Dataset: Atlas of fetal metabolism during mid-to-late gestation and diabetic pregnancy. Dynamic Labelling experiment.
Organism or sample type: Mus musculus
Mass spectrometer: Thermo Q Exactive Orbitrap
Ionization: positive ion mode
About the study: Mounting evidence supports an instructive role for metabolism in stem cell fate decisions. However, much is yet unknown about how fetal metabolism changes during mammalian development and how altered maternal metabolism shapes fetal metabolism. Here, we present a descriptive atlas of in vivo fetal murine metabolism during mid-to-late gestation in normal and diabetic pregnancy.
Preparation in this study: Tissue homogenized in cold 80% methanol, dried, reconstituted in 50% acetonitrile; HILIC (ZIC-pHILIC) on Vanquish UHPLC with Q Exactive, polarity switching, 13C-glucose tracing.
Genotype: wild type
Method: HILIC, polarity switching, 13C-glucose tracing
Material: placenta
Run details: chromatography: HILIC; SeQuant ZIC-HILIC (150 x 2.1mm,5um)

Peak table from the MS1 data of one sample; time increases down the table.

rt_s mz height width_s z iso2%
771 332.1840 3.5e3 136 - -
775 212.0837 6.5e4 30 - -
775 212.0860 5.3e4 27 - -
775 207.0499 4.8e4 27 - -
775 212.1049 4.8e4 66 - -
775 399.1549 4.7e4 23 - -
775 293.2169 3.1e4 17 - -
775 311.0340 3.0e4 27 - -
775 479.1212 2.4e4 20 - -
775 337.1807 2.4e4 17 - -
775 212.0807 2.2e4 36 - -
775 423.1808 2.1e4 20 - -
775 152.0675 1.9e4 20 - -
775 417.1209 1.9e4 20 - -
775 184.0896 1.4e4 23 - -
775 413.1621 1.3e4 17 - -
775 435.1444 1.3e4 17 - -
775 207.0914 1.2e4 20 - -
775 307.0497 1.2e4 20 - -
775 202.6463 1.2e4 27 - -
775 111.0917 1.2e4 30 - -
775 709.9314 1.2e4 23 - -
775 212.1108 1.1e4 40 - -
775 570.2491 9.5e3 17 - -
775 212.0777 9.3e3 40 - -
775 621.1897 7.5e3 27 - -
775 419.1181 6.9e3 20 - -
775 183.1375 5.0e3 59 - -
775 481.0138 4.8e3 27 - -
775 126.0548 4.1e3 101 - -
775 156.1491 4.1e3 214 - -
775 98.9843 3.6e3 50 - -
775 153.1018 3.5e3 116 - -
775 195.1374 3.1e3 61 - -
778 148.1094 7.4e4 20 - -
778 147.1185 5.5e4 20 - -
778 402.1628 4.6e4 20 1 -
778 101.1074 3.9e4 23 - -
778 315.1989 3.7e4 17 - -
778 130.0900 3.2e4 23 - -
